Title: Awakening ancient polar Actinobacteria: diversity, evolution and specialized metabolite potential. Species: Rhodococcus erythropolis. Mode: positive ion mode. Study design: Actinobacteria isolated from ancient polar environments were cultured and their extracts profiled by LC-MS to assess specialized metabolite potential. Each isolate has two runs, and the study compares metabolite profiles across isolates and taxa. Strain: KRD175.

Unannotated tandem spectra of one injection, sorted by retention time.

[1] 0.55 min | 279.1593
70.882 (2.5)  86.949 (3.0)  98.108 (2.9)  102.052 (2.5)  125.909 (3.1)  125.917 (3.0)  149.023 (100.0)  156.098 (2.5)  164.091 (2.8)  201.988 (2.4)  204.836 (2.7)  205.206 (2.7)  227.781 (3.1)  238.842 (2.2)  257.066 (2.7)  257.244 (2.8)  257.300 (3.8)  257.315 (3.5)

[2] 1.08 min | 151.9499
50.062 (1.1)  56.915 (1.1)  58.036 (1.1)  77.921 (1.4)  78.872 (1.6)  80.958 (1.2)  82.014 (1.8)  89.060 (3.2)  89.945 (1.7)  100.024 (11.1)  107.960 (7.2)  110.009 (5.9)  111.009 (2.0)  118.035 (5.4)  128.019 (100.0)  129.020 (12.3)  146.030 (40.8)  147.030 (4.6)

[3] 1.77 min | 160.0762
53.055 (1.9)  89.947 (2.4)  110.036 (10.6)  112.023 (2.1)  115.028 (8.3)  119.042 (4.8)  123.044 (4.2)  124.034 (100.0)  125.926 (1.9)  133.039 (30.7)  133.052 (4.1)  136.043 (3.9)  137.042 (10.9)  137.053 (2.3)  145.049 (9.6)  146.047 (25.2)  147.050 (24.8)  152.133 (2.2)  156.055 (28.3)

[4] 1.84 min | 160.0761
68.074 (4.5)  68.932 (4.2)  100.976 (4.5)  110.036 (6.0)  124.034 (100.0)  125.044 (4.9)  132.079 (4.3)  133.039 (21.3)  136.043 (5.5)  137.042 (7.9)  144.161 (4.5)  145.048 (14.7)  145.070 (5.3)  146.047 (21.6)  147.050 (20.8)  156.055 (22.0)

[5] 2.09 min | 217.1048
61.972 (5.4)  86.926 (4.8)  88.905 (5.4)  89.944 (6.0)  91.090 (4.6)  100.016 (4.4)  102.909 (5.9)  106.081 (4.4)  111.117 (9.1)  113.964 (12.7)  125.884 (5.5)  125.915 (5.4)  128.951 (100.0)  131.974 (13.6)  134.163 (4.5)  146.961 (61.6)  151.084 (4.9)  175.977 (12.2)  177.183 (4.9)  193.987 (7.4)  201.996 (5.2)  211.002 (5.1)

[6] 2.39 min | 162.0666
52.051 (23.7)  92.066 (23.5)  99.034 (30.2)  127.057 (29.1)  128.107 (46.9)  140.030 (31.2)  141.055 (29.9)  143.873 (34.0)  153.065 (100.0)  155.065 (42.2)

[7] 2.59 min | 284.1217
78.106 (1.3)  102.047 (1.3)  125.000 (2.9)  126.894 (1.6)  160.977 (5.2)  165.980 (1.3)  174.197 (1.3)  186.992 (3.7)  195.074 (2.1)  212.118 (3.1)  214.860 (1.5)  215.164 (1.6)  222.969 (19.3)  227.100 (11.6)  237.084 (100.0)  238.088 (9.2)  239.149 (7.8)  249.997 (1.7)  257.137 (1.9)  257.243 (1.3)  275.091 (2.3)  275.108 (3.7)

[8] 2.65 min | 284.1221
89.944 (4.2)  110.071 (14.6)  112.114 (3.8)  119.055 (4.2)  125.000 (12.1)  132.898 (4.2)  154.059 (3.5)  160.977 (9.9)  166.061 (8.8)  186.992 (8.9)  212.118 (28.5)  222.968 (56.2)  224.117 (8.0)  224.830 (3.9)  227.100 (33.0)  237.084 (100.0)  237.204 (4.1)  238.087 (8.8)  239.149 (30.1)  257.139 (20.9)  257.309 (4.5)  275.108 (17.9)

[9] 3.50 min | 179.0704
57.070 (4.5)  149.042 (1.0)  155.019 (1.6)  156.054 (47.3)  158.997 (5.5)  165.059 (100.0)  170.997 (1.6)  174.065 (2.5)  177.007 (8.6)  179.070 (1.2)

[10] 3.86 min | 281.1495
82.029 (2.2)  85.877 (2.0)  89.946 (3.6)  122.008 (2.1)  124.014 (2.6)  134.963 (2.4)  147.092 (100.0)  148.095 (7.9)  149.023 (6.2)  150.026 (5.6)  156.806 (2.2)  172.059 (2.9)  184.968 (2.9)  222.002 (2.6)  250.239 (2.7)  257.275 (2.7)  257.283 (2.5)  275.109 (12.8)  276.109 (2.8)

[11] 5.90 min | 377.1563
204.088 (1.4)  216.088 (70.4)  217.091 (7.6)  257.241 (1.6)  284.066 (3.0)  291.133 (1.4)  317.135 (1.3)  335.163 (1.4)  345.130 (100.0)  345.408 (1.4)  346.134 (14.7)

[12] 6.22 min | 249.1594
61.919 (2.6)  86.900 (3.1)  89.944 (3.8)  109.133 (2.5)  118.059 (2.7)  136.076 (28.4)  164.033 (2.6)  172.142 (2.9)  172.992 (3.8)  180.231 (2.6)  190.237 (2.9)  197.070 (2.9)  204.138 (100.0)  205.142 (8.1)  228.737 (3.7)  236.197 (3.0)

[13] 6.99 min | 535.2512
202.118 (5.7)  204.065 (3.8)  221.092 (9.7)  267.145 (5.6)  284.065 (5.1)  288.134 (14.6)  289.118 (85.9)  290.121 (8.6)  299.171 (2.7)  306.144 (8.0)  333.155 (2.9)  334.139 (2.3)  345.154 (4.6)  379.208 (3.0)  387.165 (17.9)  388.169 (2.8)  389.807 (2.9)  397.218 (100.0)  398.222 (12.1)  405.176 (7.8)  415.229 (12.4)  418.678 (2.5)

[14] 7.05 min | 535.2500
202.119 (7.9)  204.065 (4.4)  221.092 (11.0)  267.145 (5.7)  284.066 (4.9)  288.134 (18.2)  289.118 (81.8)  290.122 (8.4)  299.170 (2.1)  306.144 (8.0)  333.154 (3.9)  334.141 (2.5)  345.155 (5.2)  387.166 (21.9)  388.169 (3.4)  389.813 (3.5)  397.219 (100.0)  398.222 (10.8)  405.177 (6.1)  415.229 (12.9)  418.681 (1.9)  423.199 (2.0)

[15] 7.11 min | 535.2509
202.119 (5.9)  204.065 (2.8)  221.092 (10.6)  257.254 (2.9)  267.146 (4.2)  284.065 (8.7)  288.134 (18.2)  289.118 (80.5)  290.122 (9.2)  299.171 (2.9)  306.145 (6.9)  345.155 (5.7)  379.207 (4.1)  387.166 (22.6)  389.790 (4.5)  397.219 (100.0)  398.223 (13.2)  405.176 (5.3)  415.230 (13.0)  418.714 (2.7)  448.655 (3.0)  472.687 (2.7)

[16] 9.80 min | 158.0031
63.096 (5.5)  66.078 (6.1)  71.016 (6.0)  78.997 (15.3)  80.092 (5.8)  89.949 (10.3)  91.879 (5.2)  95.991 (5.9)  97.008 (95.4)  106.992 (32.0)  121.846 (6.2)  125.003 (100.0)  125.883 (6.4)  129.138 (10.0)  140.941 (6.0)  143.882 (5.6)  146.072 (12.0)  147.070 (5.8)  148.019 (9.5)  156.007 (6.0)  158.003 (8.6)

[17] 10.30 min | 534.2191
143.876 (3.5)  183.076 (25.9)  186.151 (3.2)  199.016 (3.5)  204.065 (18.0)  260.786 (3.2)  284.066 (11.5)  313.150 (100.0)  314.154 (4.3)  344.045 (3.3)  363.723 (3.2)  373.183 (7.2)  373.456 (5.1)  380.695 (3.7)  386.135 (21.3)  389.746 (4.4)  389.786 (6.5)  389.812 (3.3)  404.144 (22.7)  414.197 (29.8)  422.517 (3.9)  450.170 (3.4)

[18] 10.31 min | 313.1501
89.949 (3.1)  93.120 (2.5)  96.028 (2.5)  96.081 (3.3)  116.842 (2.7)  141.066 (3.6)  141.925 (2.8)  157.801 (2.9)  183.076 (100.0)  188.902 (2.5)  190.119 (2.7)  196.199 (2.6)  236.940 (2.9)  253.956 (2.6)  257.166 (2.7)  257.290 (3.9)  257.304 (3.9)  257.314 (2.9)  278.017 (2.7)  281.827 (2.6)  284.065 (10.1)

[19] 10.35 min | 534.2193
165.065 (4.2)  165.985 (2.2)  172.905 (2.6)  183.076 (34.5)  204.065 (19.2)  225.997 (2.2)  250.006 (2.3)  257.205 (3.8)  257.236 (2.2)  257.325 (2.8)  284.066 (8.7)  309.973 (2.3)  313.150 (100.0)  314.154 (4.9)  343.149 (2.3)  369.854 (2.5)  373.183 (4.5)  386.134 (18.4)  389.783 (5.1)  404.144 (21.9)  414.197 (29.6)  417.980 (2.3)

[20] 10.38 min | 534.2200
143.870 (2.1)  165.066 (2.0)  183.076 (28.6)  204.065 (16.6)  249.989 (1.8)  250.150 (2.1)  262.781 (1.7)  280.922 (1.7)  283.871 (1.8)  284.066 (5.7)  313.150 (100.0)  373.442 (2.0)  386.134 (21.0)  389.739 (1.9)  389.755 (2.2)  389.791 (2.9)  389.812 (2.1)  404.144 (21.5)  414.197 (34.4)  415.200 (2.1)  420.992 (1.7)  448.674 (2.8)

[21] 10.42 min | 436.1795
206.090 (33.7)  207.073 (5.0)  222.085 (3.0)  224.100 (19.9)  232.069 (3.8)  234.084 (3.8)  250.080 (4.5)  252.094 (5.2)  257.291 (2.8)  262.116 (3.4)  284.065 (8.1)  301.124 (3.2)  317.122 (23.8)  323.132 (21.5)  335.132 (84.0)  336.135 (8.1)  345.116 (9.4)  363.127 (7.1)  373.440 (3.1)  389.771 (6.0)  418.169 (100.0)  419.173 (16.7)

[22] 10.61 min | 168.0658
84.960 (100.0)  84.994 (1.2)  85.963 (1.9)  89.951 (1.6)  97.908 (1.0)  99.913 (1.1)  102.970 (6.8)  125.986 (38.7)  126.989 (1.3)  143.997 (44.2)  145.000 (2.0)  162.007 (9.5)

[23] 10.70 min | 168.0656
55.894 (1.2)  84.960 (100.0)  84.994 (1.1)  89.951 (1.5)  102.970 (6.7)  125.986 (40.6)  126.989 (2.0)  143.997 (45.9)  144.999 (2.1)  162.007 (9.0)

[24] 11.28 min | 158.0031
58.917 (6.3)  61.931 (5.9)  78.997 (15.8)  89.951 (11.5)  96.100 (7.0)  97.008 (100.0)  106.992 (33.4)  113.028 (7.0)  119.849 (6.7)  120.024 (8.3)  125.003 (79.6)  126.162 (7.4)  148.018 (10.8)  158.003 (9.0)

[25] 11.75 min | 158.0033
56.965 (9.8)  65.032 (6.4)  77.975 (7.9)  78.997 (18.4)  89.951 (10.7)  90.868 (5.5)  97.008 (100.0)  101.981 (6.1)  106.992 (33.6)  121.084 (6.1)  122.951 (5.9)  125.003 (84.2)  142.052 (10.9)  143.834 (6.7)  143.879 (7.9)  148.018 (16.1)  151.057 (19.5)

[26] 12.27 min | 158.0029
72.035 (5.9)  78.997 (9.4)  89.951 (10.1)  97.008 (100.0)  106.903 (7.4)  106.992 (40.5)  111.112 (6.4)  114.036 (6.2)  125.003 (93.5)  132.092 (6.8)  137.850 (6.4)  140.078 (6.3)  148.018 (10.4)  151.890 (7.2)

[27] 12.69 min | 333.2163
80.051 (2.6)  89.952 (4.4)  99.078 (2.8)  118.155 (2.8)  125.843 (3.1)  140.144 (15.5)  153.196 (2.6)  157.820 (2.5)  170.218 (2.6)  183.966 (3.0)  234.149 (100.0)  250.012 (4.0)  257.180 (2.9)  257.287 (4.2)  284.066 (11.4)  287.212 (3.3)  329.667 (4.8)

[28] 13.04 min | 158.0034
56.000 (6.3)  62.934 (6.8)  63.973 (6.5)  66.027 (7.7)  76.927 (6.9)  78.997 (13.4)  89.952 (8.7)  97.008 (100.0)  106.992 (43.8)  122.114 (6.4)  125.003 (86.0)  131.025 (6.9)  143.876 (6.8)  148.018 (11.1)

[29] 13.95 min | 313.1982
79.076 (1.4)  90.862 (1.2)  92.859 (1.6)  125.851 (1.4)  126.894 (1.9)  129.118 (1.3)  142.046 (1.3)  156.890 (1.2)  165.981 (1.4)  182.999 (1.5)  200.164 (14.2)  231.117 (1.3)  251.108 (1.4)  257.256 (2.2)  257.275 (2.2)  257.303 (1.4)  271.151 (100.0)  272.155 (10.9)  277.216 (6.0)  284.066 (5.0)  285.078 (1.2)  313.198 (2.7)

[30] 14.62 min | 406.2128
116.842 (2.1)  123.017 (2.2)  126.918 (2.4)  143.873 (2.6)  155.949 (2.3)  162.866 (2.1)  174.127 (6.7)  186.131 (2.1)  192.921 (2.3)  213.138 (10.0)  215.163 (2.0)  230.947 (2.2)  249.994 (2.2)  257.225 (2.7)  268.040 (2.1)  275.138 (100.0)  276.142 (6.4)  284.065 (7.6)  290.116 (9.9)  307.143 (19.2)  308.147 (3.4)  389.781 (6.9)

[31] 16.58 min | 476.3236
164.093 (100.0)  165.097 (5.9)  206.144 (5.7)  222.052 (4.6)  235.251 (4.9)  257.308 (5.0)  271.965 (4.6)  284.066 (17.2)  328.107 (4.5)  335.183 (5.1)  347.706 (5.3)  351.837 (5.1)  373.459 (6.3)  376.416 (4.8)  381.331 (5.1)  389.777 (12.5)  397.938 (4.6)  418.690 (6.5)  448.725 (7.2)  450.222 (5.8)  465.698 (4.7)  472.656 (5.1)

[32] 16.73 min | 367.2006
96.051 (4.1)  125.905 (6.9)  134.854 (5.2)  140.833 (4.8)  143.870 (4.6)  174.128 (51.3)  178.803 (5.3)  209.946 (4.0)  218.790 (3.9)  246.003 (3.8)  268.133 (100.0)  269.136 (14.0)  272.064 (4.5)  272.844 (4.2)  283.338 (5.0)  283.887 (4.3)  284.066 (16.4)  321.196 (7.1)  329.664 (6.4)  353.174 (5.6)  359.916 (4.8)

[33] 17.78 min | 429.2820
108.052 (1.9)  115.054 (2.0)  118.000 (1.9)  160.047 (1.8)  170.917 (2.0)  197.847 (1.9)  228.744 (2.9)  257.198 (2.4)  257.296 (2.0)  275.924 (1.8)  284.066 (6.6)  288.194 (2.2)  324.720 (1.9)  329.695 (2.4)  369.417 (1.9)  387.234 (100.0)  388.028 (2.0)  388.238 (18.0)  389.742 (2.0)  389.773 (3.7)  394.952 (1.8)  418.703 (2.3)

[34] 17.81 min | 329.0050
87.044 (1.3)  89.960 (2.4)  96.909 (1.7)  98.984 (45.8)  120.007 (1.3)  125.053 (1.6)  125.912 (1.2)  164.190 (1.3)  174.992 (44.8)  176.989 (22.2)  187.870 (1.3)  249.140 (1.3)  251.000 (53.3)  252.003 (11.1)  252.718 (1.4)  252.997 (100.0)  256.128 (1.3)  257.250 (1.8)  257.293 (2.2)  257.318 (1.8)  284.065 (6.2)  302.242 (1.6)

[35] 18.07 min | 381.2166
108.012 (1.4)  125.912 (1.4)  137.063 (1.3)  166.929 (1.7)  181.059 (1.4)  188.143 (41.9)  189.147 (5.5)  222.127 (3.0)  256.279 (1.3)  257.171 (1.5)  257.219 (1.8)  257.239 (1.9)  264.886 (2.0)  268.133 (100.0)  269.137 (8.6)  283.969 (1.9)  284.066 (4.6)  320.953 (1.5)  335.213 (2.6)  366.298 (1.5)  368.116 (1.6)  373.462 (2.2)

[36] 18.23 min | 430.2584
119.852 (2.5)  133.920 (2.4)  143.872 (3.1)  165.975 (3.3)  223.925 (2.9)  257.270 (3.8)  272.128 (6.7)  282.148 (8.2)  284.066 (10.3)  293.250 (2.3)  320.700 (3.5)  360.813 (2.8)  362.924 (4.2)  366.242 (5.9)  373.440 (4.2)  376.227 (5.7)  387.235 (7.9)  389.775 (5.8)  389.802 (6.1)  394.237 (100.0)  395.240 (25.0)  418.671 (3.9)

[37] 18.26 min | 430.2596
121.049 (4.0)  122.159 (4.6)  131.835 (3.9)  142.937 (4.3)  145.959 (4.3)  174.143 (4.2)  226.950 (5.4)  250.004 (4.1)  257.233 (5.3)  284.065 (15.4)  318.262 (4.3)  320.959 (4.7)  329.754 (9.1)  334.921 (4.7)  354.772 (5.1)  367.726 (4.2)  376.224 (5.4)  389.769 (14.2)  394.237 (100.0)  395.241 (23.9)  407.668 (4.5)  418.690 (7.4)

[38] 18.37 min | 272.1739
79.906 (3.1)  89.961 (3.7)  97.101 (3.1)  105.987 (3.3)  113.012 (3.2)  125.918 (4.4)  132.945 (3.2)  143.099 (3.8)  176.029 (3.7)  200.838 (3.1)  211.206 (5.8)  212.874 (3.2)  219.147 (100.0)  220.150 (4.8)  232.113 (3.9)  245.293 (3.2)  250.015 (3.9)  257.238 (5.1)  257.312 (3.3)

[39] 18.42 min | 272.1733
70.042 (2.7)  87.886 (2.5)  89.961 (3.7)  120.138 (2.5)  133.969 (2.8)  149.068 (4.5)  150.077 (3.8)  178.110 (2.5)  219.147 (100.0)  223.883 (2.7)  224.139 (2.9)  257.209 (3.6)  257.239 (4.4)  257.264 (2.9)  257.281 (3.9)

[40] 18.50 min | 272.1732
71.017 (10.1)  71.097 (7.5)  72.920 (5.3)  89.959 (12.5)  98.972 (6.7)  99.924 (6.7)  129.172 (6.1)  133.904 (7.0)  137.953 (6.2)  152.165 (7.0)  195.229 (6.5)  195.822 (7.8)  209.765 (7.4)  219.147 (100.0)  233.261 (6.5)  249.993 (8.6)  257.233 (8.8)

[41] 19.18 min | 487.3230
125.910 (4.5)  143.875 (4.8)  152.043 (4.8)  206.844 (3.5)  230.015 (3.8)  247.071 (4.2)  248.029 (3.8)  249.996 (4.7)  256.973 (4.1)  257.317 (6.6)  270.224 (4.2)  284.066 (14.5)  325.831 (3.5)  329.706 (5.3)  342.029 (3.9)  362.267 (4.5)  389.811 (10.1)  445.277 (100.0)  446.280 (25.7)  448.766 (4.8)  472.651 (7.5)  485.791 (4.8)

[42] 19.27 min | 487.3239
125.907 (2.2)  175.172 (2.1)  186.887 (2.0)  210.990 (2.1)  223.215 (2.4)  249.992 (2.7)  257.283 (2.2)  267.853 (2.2)  283.097 (2.2)  284.066 (8.4)  302.970 (2.0)  326.310 (2.2)  329.693 (2.4)  389.778 (4.5)  389.801 (3.7)  389.868 (2.3)  417.225 (2.1)  418.671 (3.7)  419.693 (2.2)  445.276 (100.0)  446.279 (22.1)  448.714 (3.3)

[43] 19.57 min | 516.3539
165.976 (1.3)  177.853 (1.5)  187.006 (1.3)  204.125 (3.7)  248.281 (1.5)  257.261 (2.4)  257.286 (2.5)  284.065 (6.0)  301.050 (1.9)  329.667 (1.5)  329.684 (1.5)  389.790 (2.9)  389.834 (2.4)  389.865 (2.4)  418.681 (2.0)  430.282 (1.9)  448.291 (100.0)  448.726 (1.5)  448.740 (1.6)  449.294 (20.7)  493.875 (1.5)  498.373 (1.4)

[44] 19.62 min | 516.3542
141.934 (2.6)  157.933 (2.2)  182.042 (3.2)  202.048 (2.4)  204.125 (3.2)  220.801 (3.1)  221.260 (2.3)  228.741 (2.8)  257.177 (2.5)  284.065 (10.4)  329.656 (3.8)  335.189 (3.2)  337.129 (2.6)  347.878 (2.5)  389.806 (10.6)  418.701 (4.1)  446.804 (3.0)  448.291 (100.0)  449.294 (21.4)  483.206 (3.0)  496.073 (2.7)  511.809 (2.7)

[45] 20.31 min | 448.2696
137.096 (2.0)  153.902 (2.0)  195.895 (1.9)  214.122 (15.5)  232.133 (100.0)  235.762 (1.8)  241.040 (1.8)  250.001 (2.8)  257.282 (2.7)  257.295 (2.5)  280.157 (1.8)  284.065 (6.5)  312.240 (1.7)  316.210 (2.6)  335.180 (2.5)  365.837 (2.0)  389.713 (1.8)  389.766 (2.9)  389.802 (2.9)  393.758 (1.8)  418.685 (2.2)

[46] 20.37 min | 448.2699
125.917 (2.6)  181.119 (2.3)  196.112 (2.6)  214.122 (16.5)  220.947 (2.4)  222.178 (2.2)  232.133 (100.0)  284.066 (9.2)  293.816 (2.2)  295.198 (2.0)  296.174 (1.9)  315.296 (2.0)  329.672 (2.8)  361.833 (2.1)  389.785 (4.7)  389.809 (4.1)  389.841 (2.0)  396.920 (2.0)  412.249 (3.0)  416.222 (2.5)

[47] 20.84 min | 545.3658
143.874 (4.4)  147.998 (3.5)  151.114 (3.8)  162.866 (3.5)  224.175 (4.0)  257.131 (3.9)  257.271 (4.1)  257.298 (6.3)  257.311 (4.0)  274.848 (3.6)  281.695 (3.8)  284.066 (10.9)  287.016 (3.3)  315.148 (3.6)  329.654 (4.7)  335.174 (3.9)  389.771 (7.0)  418.681 (5.7)  448.696 (6.9)  472.650 (4.6)  503.318 (100.0)  504.321 (24.5)

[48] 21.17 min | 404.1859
157.845 (3.6)  166.929 (3.7)  176.831 (3.4)  241.121 (4.4)  254.117 (18.4)  257.259 (3.2)  257.317 (6.0)  262.122 (20.2)  272.091 (30.2)  280.133 (100.0)  280.277 (3.1)  280.282 (3.1)  281.136 (12.6)  284.065 (13.5)  294.186 (3.0)  321.251 (3.9)  321.271 (3.5)  335.181 (4.9)  387.273 (4.0)  389.775 (7.0)  389.817 (5.5)

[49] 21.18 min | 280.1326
70.003 (5.0)  81.931 (4.7)  81.932 (4.0)  81.966 (4.5)  89.962 (8.4)  91.894 (4.8)  111.063 (5.9)  119.906 (4.9)  124.144 (4.4)  133.848 (5.3)  157.959 (5.0)  213.936 (5.6)  239.966 (5.1)  249.977 (6.1)  257.120 (5.4)  257.280 (5.5)  257.308 (5.4)  262.122 (100.0)  263.126 (14.1)  274.173 (4.7)  280.133 (26.9)

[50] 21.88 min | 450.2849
216.138 (25.1)  217.141 (3.6)  234.149 (100.0)  235.152 (12.7)  284.066 (1.8)  389.764 (1.0)  414.263 (3.0)

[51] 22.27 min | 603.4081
169.994 (4.9)  190.092 (4.6)  249.994 (5.2)  252.718 (4.7)  257.270 (8.8)  257.297 (5.4)  257.310 (5.3)  270.757 (4.7)  284.065 (18.4)  293.842 (4.9)  306.968 (4.8)  329.667 (5.6)  389.783 (8.7)  389.835 (6.9)  405.688 (4.6)  448.711 (6.6)  487.084 (4.7)  543.643 (4.5)  559.567 (5.2)  561.359 (100.0)  562.363 (22.7)  580.224 (5.0)

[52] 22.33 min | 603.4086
257.220 (7.9)  257.273 (11.5)  257.291 (6.5)  279.250 (6.3)  284.065 (24.2)  312.368 (5.6)  332.728 (7.2)  345.275 (5.7)  373.457 (7.0)  389.815 (18.8)  418.682 (9.9)  427.306 (6.1)  431.798 (5.5)  453.072 (5.5)  454.867 (6.0)  472.658 (10.1)  561.359 (100.0)  562.364 (32.4)  587.990 (6.5)

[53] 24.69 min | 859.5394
284.066 (13.6)  329.683 (4.6)  335.176 (6.0)  389.782 (8.5)  418.675 (4.4)  448.739 (5.1)  507.276 (13.4)  513.994 (4.2)  523.270 (5.2)  551.296 (5.1)  567.295 (5.3)  595.328 (17.7)  611.323 (10.9)  629.864 (4.1)  639.354 (5.3)  646.181 (7.6)  733.395 (8.8)  773.426 (100.0)  774.429 (45.0)  782.570 (4.5)  787.437 (5.5)  827.118 (4.3)

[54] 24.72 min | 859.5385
284.066 (15.6)  329.669 (6.2)  373.457 (5.0)  375.197 (5.0)  389.472 (4.8)  389.752 (6.4)  389.773 (4.9)  419.224 (8.2)  435.220 (5.0)  479.245 (5.4)  480.830 (4.5)  507.277 (18.3)  523.273 (9.5)  567.296 (10.7)  595.328 (21.8)  596.332 (5.5)  611.324 (11.7)  646.147 (9.1)  733.394 (7.3)  773.426 (100.0)  774.430 (38.1)  809.615 (6.8)

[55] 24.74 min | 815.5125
284.066 (10.7)  287.146 (4.2)  329.671 (4.2)  335.186 (3.6)  375.199 (5.9)  389.787 (3.7)  418.690 (3.2)  448.718 (3.6)  463.249 (11.9)  472.665 (3.8)  479.247 (4.0)  523.268 (3.4)  551.302 (18.2)  567.297 (7.0)  595.330 (4.3)  646.152 (5.6)  689.372 (10.0)  690.370 (3.4)  729.401 (100.0)  730.405 (40.0)  731.405 (5.4)  743.417 (8.9)

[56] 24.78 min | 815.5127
257.267 (3.6)  284.066 (9.1)  287.146 (3.3)  331.173 (3.3)  389.739 (4.1)  389.774 (5.8)  463.251 (13.0)  479.246 (5.9)  523.271 (7.3)  551.302 (18.6)  552.301 (3.2)  567.297 (11.0)  568.307 (3.4)  595.330 (4.4)  646.106 (6.2)  689.367 (8.2)  729.400 (100.0)  730.404 (33.5)  731.405 (4.4)  743.411 (6.7)  744.416 (3.5)  809.630 (3.3)

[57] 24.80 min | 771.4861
228.741 (2.8)  257.195 (2.9)  284.065 (8.0)  315.179 (2.5)  331.171 (3.8)  373.462 (2.8)  375.197 (3.5)  389.771 (4.8)  418.692 (3.0)  419.224 (7.0)  435.219 (3.3)  448.708 (4.5)  472.663 (3.7)  479.248 (3.8)  507.275 (12.8)  523.271 (8.1)  583.030 (2.5)  645.343 (6.9)  646.139 (7.3)  685.374 (100.0)  686.377 (36.6)  699.389 (4.5)

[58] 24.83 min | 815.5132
257.243 (4.0)  284.066 (8.3)  375.199 (5.3)  389.763 (6.1)  419.224 (5.4)  463.250 (15.4)  479.245 (8.7)  507.277 (6.5)  523.271 (5.3)  537.752 (4.0)  551.303 (21.8)  552.304 (4.9)  567.297 (12.2)  568.303 (4.5)  595.331 (5.6)  646.144 (5.8)  689.372 (7.8)  729.400 (100.0)  730.404 (38.7)  731.409 (5.4)  743.413 (5.1)  809.609 (4.9)

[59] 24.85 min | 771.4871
257.307 (2.8)  284.066 (9.6)  329.667 (3.5)  331.172 (3.0)  375.196 (3.1)  389.796 (5.9)  419.223 (7.3)  435.219 (3.9)  448.716 (4.9)  479.243 (3.0)  507.276 (15.3)  523.271 (5.2)  524.277 (3.1)  549.283 (2.6)  551.300 (4.2)  645.343 (11.6)  646.145 (4.2)  685.374 (100.0)  685.580 (3.1)  686.378 (40.4)  687.380 (3.0)  699.389 (5.4)

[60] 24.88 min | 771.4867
257.319 (4.3)  271.151 (3.5)  284.066 (8.9)  287.147 (4.9)  315.177 (4.6)  331.173 (10.0)  375.197 (3.7)  389.785 (5.7)  419.224 (11.1)  435.219 (5.7)  465.459 (3.1)  472.654 (4.7)  479.246 (5.6)  507.277 (23.7)  523.271 (10.4)  551.302 (6.0)  642.077 (3.1)  645.345 (13.0)  646.132 (5.5)  685.375 (100.0)  686.379 (37.2)  699.392 (4.4)
